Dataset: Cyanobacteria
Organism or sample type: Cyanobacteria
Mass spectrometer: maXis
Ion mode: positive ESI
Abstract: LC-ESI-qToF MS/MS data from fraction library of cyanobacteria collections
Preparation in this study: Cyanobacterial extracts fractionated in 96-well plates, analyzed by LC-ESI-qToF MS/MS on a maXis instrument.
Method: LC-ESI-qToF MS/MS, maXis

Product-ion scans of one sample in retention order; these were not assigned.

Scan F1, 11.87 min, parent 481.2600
       m/e  Intensity
---------------------
   79.9313          5
  149.0287         10
  155.0730          6
  165.0148          6
  190.0895          6
  203.1853          6
  254.2865         14
  255.2857          5
  256.2820          6
  258.2804         16
  270.2801          6
  283.3154          7
  287.1507          6
  311.2229          7
  338.2302          7
  346.3826         10
  415.2669          5
  434.4688          6
  441.2908         22
  442.2941          4
  462.4940          6
  464.5155          9
  478.4705          6
  479.2457         12
  479.2762          6
  479.4070         11
  479.4810          5
  481.2621        100

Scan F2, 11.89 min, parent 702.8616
       m/e  Intensity
---------------------
  100.1023          8
  158.9658         31
  190.8282         12
  193.0810          9
  226.9504        100
  252.8713          7
  265.9581         11
  297.9341          7
  336.6944          7
  362.9292         22
  367.3368          7
  386.2657          9
  430.7760          7
  430.9132         85
  431.9182         10
  432.9236         17
  498.9024         15
  499.8882          7
  566.8890         40
  612.5116         10
  616.2806          8
  634.8610         10
  637.4075         10
  663.4760          8
  672.3898          7
  699.3921         11
  699.5298          7
  700.9526          8

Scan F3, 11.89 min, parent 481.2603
       m/e  Intensity
---------------------
  158.9659          4
  174.9360          4
  226.2496          3
  240.2711          4
  255.2855          9
  258.2840          4
  282.3190          9
  284.2943          4
  287.1302          4
  296.3320          4
  328.3654          6
  397.1449          4
  397.1727          4
  417.1709          4
  441.2962         18
  442.2921          5
  464.5211          7
  465.3744          4
  465.5075          5
  477.5172          4
  478.3091          4
  478.3610          3
  478.5381          4
  478.8315          4
  479.2467          6
  479.3325          4
  479.4079          4
  481.2619        100

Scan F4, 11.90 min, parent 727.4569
       m/e  Intensity
---------------------
  158.9638         11
  191.1781          8
  226.9536          9
  237.1112         11
  252.8787          8
  259.1036         10
  270.9807          8
  348.2081          7
  363.9279          8
  385.1683         10
  453.8809          8
  456.8326          8
  470.7925         10
  498.9070         10
  515.8930         11
  523.8297          8
  525.9500          9
  546.4482          9
  641.3598          8
  657.4167          8
  685.4308         53
  686.4371         91
  686.6223          8
  687.3474          8
  687.4351         15
  700.5753          7
  725.4527         18
  727.4638        100

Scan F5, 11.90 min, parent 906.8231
       m/e  Intensity
---------------------
  147.1182          9
  158.9652         20
  226.9523        100
  242.9233          8
  253.0683          9
  265.9603         12
  362.9267         26
  430.9128          8
  482.2577          8
  507.8644          8
  533.2461          9
  537.2332         12
  538.2275          9
  555.2354          8
  563.5521          8
  566.8820         17
  575.2634         10
  581.2227         11
  599.2325         10
  631.2526         21
  632.2571         16
  634.8834         10
  649.3483          9
  702.8577         20
  741.8984         11
  770.8575         13
  903.5652         25
  904.5760         26

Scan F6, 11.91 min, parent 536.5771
       m/e  Intensity
---------------------
  115.0748          7
  121.1064          8
  122.0962          8
  129.9878         15
  226.9517          7
  262.2656          8
  265.9622         22
  266.2872          7
  270.3101          8
  270.9911          7
  271.3199         14
  274.1422          8
  284.2988         14
  284.3391          9
  285.2947         12
  286.3020          8
  326.3425          8
  338.1394          8
  401.9300          7
  412.1951          7
  422.8375          7
  428.2611          8
  444.4243          9
  460.2634          7
  518.5001          8
  533.3151         10
  534.5015          8
  536.5814        100

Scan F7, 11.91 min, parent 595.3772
       m/e  Intensity
---------------------
  139.1095          6
  158.9688          7
  184.8859          9
  213.1899          5
  226.9551         12
  252.8720          5
  286.2717          7
  289.1343          5
  303.1483          5
  312.3305          6
  326.1376          5
  350.8463          6
  362.9285          9
  369.2475          5
  427.2773          5
  430.9713          5
  492.5658          8
  510.2758          5
  520.5878          5
  525.2890         10
  526.2870          6
  538.5759          6
  555.5393          5
  558.5521          7
  592.6400         12
  593.2792          6
  593.4760          7
  595.3849        100

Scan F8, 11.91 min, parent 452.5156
       m/e  Intensity
---------------------
  117.0302          7
  119.0932          8
  181.9523          9
  215.0859          8
  228.2709         10
  234.9891          7
  235.0502          8
  250.8852          8
  318.8643          7
  366.6515          7
  406.4131          7
  450.2567         13
  452.5205        100

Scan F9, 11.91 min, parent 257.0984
       m/e  Intensity
---------------------
  129.9895          5
  133.0893          5
  183.0897          6
  185.1367          6
  189.0896         11
  195.1252          5
  197.1124          6
  255.1241          7
  257.1014        100

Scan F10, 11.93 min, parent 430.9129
       m/e  Intensity
---------------------
   70.9733          6
  139.8336          7
  143.1074          5
  158.9646         20
  159.9743          5
  199.1717          5
  226.9526        100
  227.9536          9
  259.0782          6
  297.0872          6
  297.1559          7
  301.1387          5
  303.0967          6
  311.2870          7
  320.8580          7
  329.0883          5
  364.2017          7
  365.2507          6
  367.2275          5
  375.1995          5
  386.8775          6
  399.3666          5
  411.2223          6
  415.2650          6
  416.2543          5
  429.1867          8
  429.2735         13
  429.3195         22

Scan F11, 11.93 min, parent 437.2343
       m/e  Intensity
---------------------
  135.0043          5
  157.0426          5
  184.8878          5
  209.1152          7
  251.0431          5
  265.9661          6
  287.1043          5
  301.1698          4
  303.1521          5
  315.1722          5
  320.8544          4
  321.8641          4
  334.1842          4
  365.2317          4
  372.9823          7
  397.2455          6
  434.2130          5
  434.2545          7
  434.2904          8
  434.8809          4
  435.2213          5
  435.2974          5
  437.2368        100

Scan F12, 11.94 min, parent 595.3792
       m/e  Intensity
---------------------
  121.0649          6
  155.1131          7
  158.9651         12
  226.9511         11
  252.8799          6
  254.3028          6
  281.9445          6
  294.9415          8
  309.1763          6
  326.8788          5
  352.4028          6
  388.8403          6
  398.9173          6
  429.4073          7
  463.1333          6
  469.2397          5
  473.5565          7
  482.7872          8
  507.5689          6
  525.2933         10
  526.2913         12
  528.2260          6
  558.3627          7
  564.3419          7
  575.3690          7
  592.3736          6
  593.4657          6
  595.3823        100

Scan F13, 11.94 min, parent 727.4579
       m/e  Intensity
---------------------
  158.9646          7
  184.8905          8
  202.0498          8
  209.0507          7
  226.9512         25
  235.1785          7
  248.0249          7
  249.9375          7
  252.8759         17
  255.0639          7
  297.0942          7
  317.9054          8
  352.8999          9
  353.0869          7
  430.9026          9
  524.8372          7
  657.3968          9
  658.3669          8
  660.4674          8
  685.4370         58
  686.4443         27
  687.4453          9
  696.0109          7
  724.4712         10
  724.6319         11
  725.4485         10
  725.5026         10
  727.4610        100

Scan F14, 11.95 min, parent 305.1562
       m/e  Intensity
---------------------
  115.9623          3
  200.9728          4
  302.1263          3
  303.1074          6
  303.1389         14
  305.1586        100

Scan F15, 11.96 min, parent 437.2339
       m/e  Intensity
---------------------
  133.9790          6
  184.8900          5
  218.8613          5
  252.8620          4
  300.9685          6
  301.1717          7
  302.0779          4
  347.1942          4
  369.1855          4
  371.1768          4
  434.2407          4
  434.2904          9
  435.2860          8
  437.2368        100

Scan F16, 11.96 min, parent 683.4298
       m/e  Intensity
---------------------
  150.1387          6
  158.9610          6
  165.0096          7
  171.0671          7
  226.9529         19
  227.1292          8
  243.1152          6
  270.9774          6
  283.2692          9
  294.9429          6
  301.7217         10
  331.1665          6
  362.9410          7
  420.7969          6
  464.3920          6
  480.9115          6
  522.9589          6
  523.6081          7
  542.9030          6
  562.3184          6
  613.3384         11
  679.1991          6
  679.4844          7
  680.3926          6
  681.4269          6
  681.4714         10
  681.5555          8
  683.4351        100

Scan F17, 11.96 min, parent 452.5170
       m/e  Intensity
---------------------
  165.0096          6
  184.8873          7
  226.9583         10
  314.1368          6
  319.1516         10
  387.2444          9
  393.2100          8
  403.9044          7
  419.7606         10
  449.2827          6
  450.2281          8
  450.3971          7
  452.5144        100

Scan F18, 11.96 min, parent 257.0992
       m/e  Intensity
---------------------
  156.0734          6
  217.0279          6
  219.1559          7
  232.0143          6
  239.1485          7
  255.1827          7
  257.0996        100

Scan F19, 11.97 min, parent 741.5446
       m/e  Intensity
---------------------
  129.9824          4
  200.9560          2
  226.9521          7
  259.0901          2
  260.1997          2
  265.9646          3
  331.1447          3
  336.9209          2
  401.9360          5
  405.9227          2
  411.1522          2
  430.9158          3
  430.9537          2
  441.2903          2
  455.2801          3
  469.3415          3
  469.9221          6
  516.3303          2
  520.5947          2
  522.6219          2
  540.8785          2
  541.1096          2
  541.3688          2
  581.4891          3
  737.6133          3
  739.4122          2
  739.4811          3
  741.5494        100

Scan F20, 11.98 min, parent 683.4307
       m/e  Intensity
---------------------
  121.9882          7
  150.1313          7
  199.1064          7
  209.0425          8
  223.1603          7
  226.9528          8
  227.1951          8
  243.9478          6
  253.8788          6
  270.9749          6
  341.0286          7
  359.1965          8
  369.3651          7
  376.2437          6
  401.9427          8
  435.2281          9
  522.5901          7
  546.4938          6
  557.2871          7
  607.3978          6
  612.8861          8
  614.3503         10
  618.8129          6
  680.4469          8
  681.5082         10
  681.5608         10
  681.6789          7
  683.4335        100

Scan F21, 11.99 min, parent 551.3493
       m/e  Intensity
---------------------
  158.9609          7
  188.0724          7
  215.0824          6
  226.9491         12
  254.2869          9
  265.9651          8
  270.3192         15
  287.1471         19
  340.3600          8
  355.2618          7
  366.9936          6
  477.2729          6
  481.1863          6
  481.2610         17
  482.2624          7
  483.2686          8
  503.2515          8
  508.4643          6
  508.5438         59
  509.4064          8
  509.5439         33
  510.5509         12
  514.7938          7
  519.8138          8
  548.8594          8
  549.4589          9
  549.7363          8
  551.3543        100

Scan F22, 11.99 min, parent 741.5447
       m/e  Intensity
---------------------
  158.9670          4
  200.9473          3
  223.1335          2
  226.9489          8
  228.2042          2
  248.2467          2
  259.1286          2
  265.9667          4
  309.9880          2
  333.9556          2
  336.9355          2
  362.9282          3
  378.3041          2
  389.9002          3
  430.9171          4
  434.9085          2
  465.9843          2
  469.9245          4
  470.9338          2
  537.9076          3
  605.8995          2
  659.7748          2
  670.9921          2
  676.5871          2
  677.5970          3
  686.6832          2
  702.9091          2
  741.5479        100

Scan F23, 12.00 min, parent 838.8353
       m/e  Intensity
---------------------
  122.0991          9
  158.9645         30
  159.9662          8
  209.0397          8
  226.9534        100
  227.9551          7
  285.2414          6
  300.7854          7
  362.9259         15
  401.9307         11
  430.9294         33
  498.8951         12
  502.0313          8
  518.0367          8
  522.5992          7
  566.8913         20
  592.8297          8
  605.9054          7
  634.8732         14
  696.1292          7
  702.8506         10
  704.8666         16
  770.8702         10
  771.4832         18
  771.5605          7
  772.5702          7
  773.5109          9
  835.5945         10

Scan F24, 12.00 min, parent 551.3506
       m/e  Intensity
---------------------
  111.0412          6
  142.0565          7
  213.0760          6
  254.2912          7
  270.2799          7
  282.3150          6
  308.3013          7
  319.9804          6
  329.1052          7
  362.9178          6
  367.2110          6
  380.3857          6
  481.2609         33
  485.2638          7
  487.2343          7
  492.5602         13
  507.5324          8
  508.5442         80
  509.5500         15
  509.6229          7
  510.5601          7
  548.4911          6
  548.5880          6
  548.8652          8
  549.1672          6
  549.3446         17
  549.4517         10
  551.3552        100

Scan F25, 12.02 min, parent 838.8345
       m/e  Intensity
---------------------
  122.0959          8
  158.9632         23
  212.2112          8
  226.9511        100
  227.9566         15
  256.9801          9
  265.9586         15
  294.9397         13
  335.2011          8
  360.9942          8
  362.9276         37
  430.9153         25
  441.2915          8
  495.5949         10
  498.8968         19
  502.9102          9
  533.2448          8
  566.8887         42
  567.8995         12
  568.9139          8
  634.8829         21
  702.8625         41
  703.8425         12
  770.8581         13
  771.4874         14
  771.8492          8
  772.4857         11
  838.8453         17

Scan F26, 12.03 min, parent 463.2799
       m/e  Intensity
---------------------
  149.0270         12
  158.9643         44
  189.0536         11
  221.1431          9
  226.9516         37
  242.2834         17
  256.9629         12
  266.9560          9
  268.2975         12
  285.1171         12
  291.2220         11
  293.1817         10
  294.9328         10
  306.3161         12
  324.2705         11
  326.8669         10
  362.9159         10
  362.9463          9
  393.2090         23
  397.2124         16
  397.2680         10
  420.3152         10
  441.0437         10
  454.2657          9
  460.2964         12
  460.7534         10
  461.1577         10
  463.2768        100

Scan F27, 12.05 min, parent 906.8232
       m/e  Intensity
---------------------
  129.9869         12
  158.9656         11
  226.9504        100
  228.9565          9
  294.9381         11
  362.9264         18
  363.9300          8
  401.9482          8
  430.9178         18
  459.2094          9
  487.2440          9
  494.5688         11
  498.9064         16
  515.2462         19
  520.2498         12
  566.8829         12
  575.2634         26
  576.2692         10
  605.9055         11
  634.8687         14
  661.3024         33
  662.3088         21
  702.8693         23
  770.8513         30
  838.8396          9
  872.5518         10
  903.5599         68
  904.5643         51

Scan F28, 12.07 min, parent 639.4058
       m/e  Intensity
---------------------
  122.0933          6
  147.9998          6
  183.1102          5
  209.0390          6
  226.9512          6
  228.9559          6
  259.0862          6
  265.9625          7
  266.9639          7
  271.3206          5
  286.3071          5
  287.1227          5
  315.1772          5
  356.7816          5
  362.9232         14
  366.9963          5
  420.8812          6
  430.9169          7
  543.4438          5
  553.2963          6
  557.4612          5
  569.3239         14
  636.4012          8
  637.2682          7
  637.3053          7
  637.3584         14
  637.4487          6
  639.4067        100

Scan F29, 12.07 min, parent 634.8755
       m/e  Intensity
---------------------
  124.1072          8
  130.1613          8
  150.1016          7
  156.9818          7
  158.9623         40
  175.0093          7
  226.9515        100
  228.9509          7
  252.8801          9
  291.2382          7
  294.9418         13
  300.3257          9
  301.1782          8
  305.7929          9
  345.8926          8
  362.9237         40
  363.9215          8
  380.3574          7
  430.9106         41
  431.9071         11
  469.2280          7
  499.9079          8
  508.2833          7
  569.3192         11
  631.2753          6
  631.5604          7
  632.5811          7
  632.9266          7

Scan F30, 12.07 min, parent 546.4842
       m/e  Intensity
---------------------
  133.0931          8
  135.0080          6
  147.0836          7
  226.9561          9
  232.9785          7
  242.9189          6
  249.1090          6
  268.2967          8
  270.9765          6
  271.1240          6
  272.9717          7
  298.3423          7
  304.2948          7
  309.1222          6
  325.0549          6
  365.1077          8
  377.1471          7
  403.1634          9
  444.1534          8
  478.1467          6
  479.2354          7
  481.2620         16
  482.2819          6
  543.1202         18
  544.1194         17
  544.3629          6
  544.4650          6
  546.4823        100

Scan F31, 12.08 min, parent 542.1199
       m/e  Intensity
---------------------
  205.0442         13
  228.2125         17
  230.1378         16
  268.9523         13
  271.9799         14
  283.3178         16
  284.2968         13
  285.3246         15
  297.2158         19
  306.3779         18
  319.1327         16
  337.9363         16
  365.1913         17
  405.2000         15
  438.4881         15
  458.9452         14
  484.2808         13
  492.7486         15
  493.5530         30
  507.7981         14
  508.5481         16
  515.3253         14
  538.5883         35
  539.5883         23
  539.6968         15
  540.3519         15
  540.5554         17
  542.1203        100

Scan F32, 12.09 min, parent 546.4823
       m/e  Intensity
---------------------
  164.1204          5
  214.9677          5
  226.9543          7
  287.1562          5
  297.2498          5
  342.9117          5
  343.9887          6
  362.9202          6
  362.9619          7
  375.1891          5
  422.4952          5
  426.2590          7
  427.7313          6
  461.1575          6
  464.5187          5
  479.2318          5
  481.2600         13
  481.3206          5
  482.2599          5
  504.3018          5
  508.5412          6
  521.9968          5
  543.2670          5
  543.3611          8
  544.1270          5
  544.3180          7
  544.5388          7
  546.4827        100

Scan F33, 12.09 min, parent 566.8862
       m/e  Intensity
---------------------
   90.9770         10
  129.9876         13
  158.9646         48
  158.9979          9
  226.9508        100
  265.9583         40
  282.2700         12
  282.3148         12
  284.3234         10
  294.1560          9
  294.9398         25
  327.2003          9
  361.8290          9
  362.9225         78
  374.2837         10
  430.9150         71
  431.9105         10
  511.5785         10
  520.5856         13
  521.5467          9
  521.5967         16
  523.5667         16
  547.3290          9
  563.8462         18
  564.3615          9
  564.6418         10
  565.3333         13
  565.3679         13

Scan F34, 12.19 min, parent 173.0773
       m/e  Intensity
---------------------
  120.0875          7
  132.0096          6
  141.1067          8
  155.0585          6
  160.1050          7
  171.0929          7
  171.1425          6
  173.0785        100

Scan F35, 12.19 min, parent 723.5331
       m/e  Intensity
---------------------
  158.9652         41
  185.1063         32
  197.9761         47
  226.9516         70
  265.9684         34
  313.7026         38
  327.2389         35
  405.1488         32
  420.8576         36
  430.9203         33
  441.3526         35
  447.9016         46
  469.9251         40
  471.3697         32
  494.5671         38
  605.8893         52
  657.3554         42
  658.3774         31
  685.4341         92
  686.4446         83
  687.4495         51
  702.9295         31
  719.8245         81
  720.8171         50
  720.8689         35
  721.5070         36
  721.8240         33
  723.5344        100

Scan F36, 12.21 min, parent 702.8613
       m/e  Intensity
---------------------
  158.9619         25
  160.1222          8
  205.8777          6
  226.9511        100
  227.9543          6
  251.1935          7
  265.9706          8
  279.1598          7
  289.1030          7
  362.9250         26
  398.8601          7
  402.2817          6
  428.9438          6
  430.9150         67
  430.9811          8
  431.9172          9
  457.8484          6
  469.9321          7
  498.9001         16
  499.9151          6
  561.8177          7
  566.8939         18
  634.8743          9
  639.4139         10
  647.5218          6
  699.5989          9
  700.3868          6
  700.5415          7

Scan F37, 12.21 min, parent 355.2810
       m/e  Intensity
---------------------
   50.0633          4
  139.0410          5
  140.0732          6
  171.0618          5
  187.0561          4
  226.9480          6
  295.1716          5
  315.2239          4
  353.1902          6
  353.2751         10
  353.3137          5
  353.3511          4
  355.2816        100

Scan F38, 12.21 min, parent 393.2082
       m/e  Intensity
---------------------
  120.0003          4
  120.9900          5
  158.9682          8
  226.9594          3
  257.0661          3
  326.8811          3
  355.0029          4
  362.6977          3
  391.1923          3
  391.2996          4
  391.3673          3
  393.2100        100

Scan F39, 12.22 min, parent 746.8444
       m/e  Intensity
---------------------
   92.1084          8
  135.0060         12
  158.9608         19
  175.0308         11
  190.1332          9
  226.9532         19
  242.8513         10
  242.9226          8
  252.8744         13
  270.9796         11
  307.2014          9
  339.1309         10
  362.9593         14
  366.9058          9
  378.1336         10
  378.9042          8
  401.2565          9
  466.5385          9
  504.9070         10
  538.9309         12
  613.3480         12
  683.4375         17
  686.4326          9
  709.3760         21
  710.3914         19
  744.7828         11
  744.8295         21
  746.8462        100

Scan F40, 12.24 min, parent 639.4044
       m/e  Intensity
---------------------
  113.1354          8
  195.1243         10
  199.0920          8
  226.9482         17
  246.1166          8
  265.9634         12
  271.9769          9
  282.3173         11
  283.2611          9
  287.1442          8
  362.9302          9
  401.9405         11
  419.2133          9
  440.2324          8
  448.3750          9
  492.5548          9
  503.4673          9
  569.3141         19
  573.5116          8
  586.2875          8
  615.4547          8
  634.5405          9
  636.6749          9
  636.9621          9
  637.1451          9
  637.2922          8
  637.4580         13
  639.4064        100

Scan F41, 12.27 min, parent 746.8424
       m/e  Intensity
---------------------
  113.0614          8
  123.1006          7
  135.9742          7
  254.8910          7
  297.1441          7
  331.1441          7
  353.2384          7
  363.9225          7
  389.8603          7
  419.2664          7
  423.9332          6
  432.1147          7
  447.8948          8
  505.1881          7
  511.9474          7
  522.5892          8
  683.4299          7
  684.4412          7
  693.2847          7
  693.3508         11
  709.3783        100
  710.3919         22
  711.3785         12
  742.5459          8
  743.3937          7
  743.5610          9
  744.8215         20
  746.8433         40

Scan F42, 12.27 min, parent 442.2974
       m/e  Intensity
---------------------
  133.9834         57
  173.0718         51
  195.0076         58
  217.0983         93
  226.9485         90
  236.9805         41
  239.9566         64
  260.8418         52
  273.1105         78
  275.1033        100
  304.9899         57
  305.0998         61
  327.2226         62
  371.1645         57
  373.1225         57
  399.2571         57
  409.2409         59
  439.1891         51
  439.2836         57
  440.2427         38
  440.7964         55

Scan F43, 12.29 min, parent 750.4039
       m/e  Intensity
---------------------
  213.1428          4
  226.9522          7
  256.2308          4
  269.1065          4
  297.8174          4
  326.9747          3
  419.2467          4
  420.8824          4
  430.9153          5
  436.9543          4
  492.7813          4
  495.4176          4
  511.2775          4
  653.3348          7
  683.4253          7
  693.3546          7
  696.3484          4
  696.4179          4
  709.3818        100
  710.3820         49
  711.3787         51
  712.3824         20
  713.3864          8
  746.5853          4
  746.8531         11
  747.6157          6
  747.8563         14
  748.8694          8

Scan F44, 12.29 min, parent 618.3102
       m/e  Intensity
---------------------
  129.9914          7
  266.9527          6
  301.0271         11
  301.0547          7
  315.0552        100
  316.0613         10
  317.0550         50
  318.0501         10
  333.0701         47
  334.0732         10
  335.0674         27
  336.0655          6
  362.9237         10
  485.7856          6
  521.2275         69
  522.2250         13
  523.2190         29
  523.3254          6
  524.2153          9
  551.3193          7
  562.2493         14
  563.2576          8
  564.2339          9
  577.2842         71
  578.2891         36
  579.2853         28
  580.2892         13
  581.4794          8

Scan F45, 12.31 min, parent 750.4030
       m/e  Intensity
---------------------
  129.9937          2
  158.9634          3
  226.9521          2
  249.1977          2
  379.9165          2
  430.9183          2
  521.2233          2
  631.4239          2
  653.3112          2
  654.3212          2
  655.3264          2
  656.3387          2
  683.4292          2
  693.3429          4
  694.3516          3
  695.3481          2
  696.3534          2
  709.3811        100
  709.5358          2
  710.3848         44
  711.3801         51
  712.3807         17
  713.3846          4
  715.4011          2
  746.8467          5
  747.8587          8
  748.8561          3
  750.4138          2

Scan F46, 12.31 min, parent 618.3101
       m/e  Intensity
---------------------
  157.0795          9
  209.0339          8
  211.0270         11
  226.9512         34
  227.2041          8
  282.3203         10
  287.1079         12
  297.1089          9
  315.0567        100
  316.0601         20
  317.0511         44
  333.0647         48
  334.0755         15
  335.0667         29
  428.4165          9
  482.7242          9
  521.2222         84
  522.2288         25
  523.2201         26
  524.2275         11
  527.3462         10
  562.2580          8
  577.2876         70
  578.2891         27
  579.2815         40
  580.2838         19
  614.3375         11
  615.3468         14

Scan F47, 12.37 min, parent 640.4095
       m/e  Intensity
---------------------
  108.0822          8
  122.0959          3
  158.9617          3
  226.9515         17
  265.9648          7
  333.9576          5
  362.9250          9
  364.9291          3
  401.9404          8
  430.9147          8
  436.9498          4
  438.1556          2
  472.9037          4
  512.3267          4
  537.9244          3
  569.3134         16
  570.3135          6
  571.3154          3
  572.5040         12
  573.5006          5
  576.9357          3
  637.3848          5
  637.5310          3
  638.3828          3
  638.5256          3
  638.5845          3
  638.6835          8
  640.4131        100

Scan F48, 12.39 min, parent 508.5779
       m/e  Intensity
---------------------
  123.1006          3
  129.9914          3
  134.9989          3
  144.0033          4
  167.0789          3
  171.0587          3
  224.9414          3
  226.9476          5
  238.2517          3
  242.9223          3
  253.2731          3
  254.2845          3
  256.2582          3
  256.3019          6
  265.9575          3
  270.3082          3
  271.1538          3
  282.3212          3
  377.0388          3
  381.1852          7
  437.2330          6
  438.2720          3
  441.2991          9
  492.5284          4
  493.5464          4
  505.3201          3
  506.9030          3
  508.5795        100

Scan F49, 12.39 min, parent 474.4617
       m/e  Intensity
---------------------
  133.0979          7
  135.0020         13
  149.8459          7
  156.1104          7
  179.0105          5
  200.9517         12
  202.9608          7
  240.2712          5
  265.9615          6
  270.9783          7
  271.0293          7
  329.1913          7
  336.9297          5
  338.7751          5
  347.1342          5
  353.3956          6
  359.8828          6
  388.1959          6
  419.2705          5
  432.4293          6
  469.0432          6
  471.3166          5
  472.2383          8
  472.2967          7
  472.4798         12
  474.4614        100

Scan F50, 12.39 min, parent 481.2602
       m/e  Intensity
---------------------
  199.0949          8
  227.2457          6
  240.2619          6
  242.9130          6
  243.9439          6
  254.2898          7
  256.2623         10
  257.2701          9
  258.2839         10
  265.9582          9
  268.3003          7
  282.3290          9
  286.3075          6
  289.0824          7
  296.3316          7
  345.8894          6
  413.2325          6
  414.7065          7
  441.2936         10
  442.2932          7
  444.7876          7
  446.2621          6
  478.2239          9
  478.3258          7
  478.4975          7
  479.2332         10
  479.2699          8
  481.2597        100

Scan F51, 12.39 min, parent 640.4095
       m/e  Intensity
---------------------
  108.0814         14
  109.0804         17
  122.0987          9
  158.9656         11
  165.0195          8
  213.1047          9
  218.9139          8
  226.9536         12
  232.9789          8
  235.0583         10
  246.1216          9
  265.9619         16
  271.1647          8
  283.2612          8
  300.9955         10
  347.1268          9
  357.3463          9
  488.8824          9
  491.7955         10
  504.8080          8
  508.5533         10
  553.3063          8
  569.3117         13
  573.1340          8
  575.1895         11
  637.4011         12
  638.3566          9
  640.4076        100
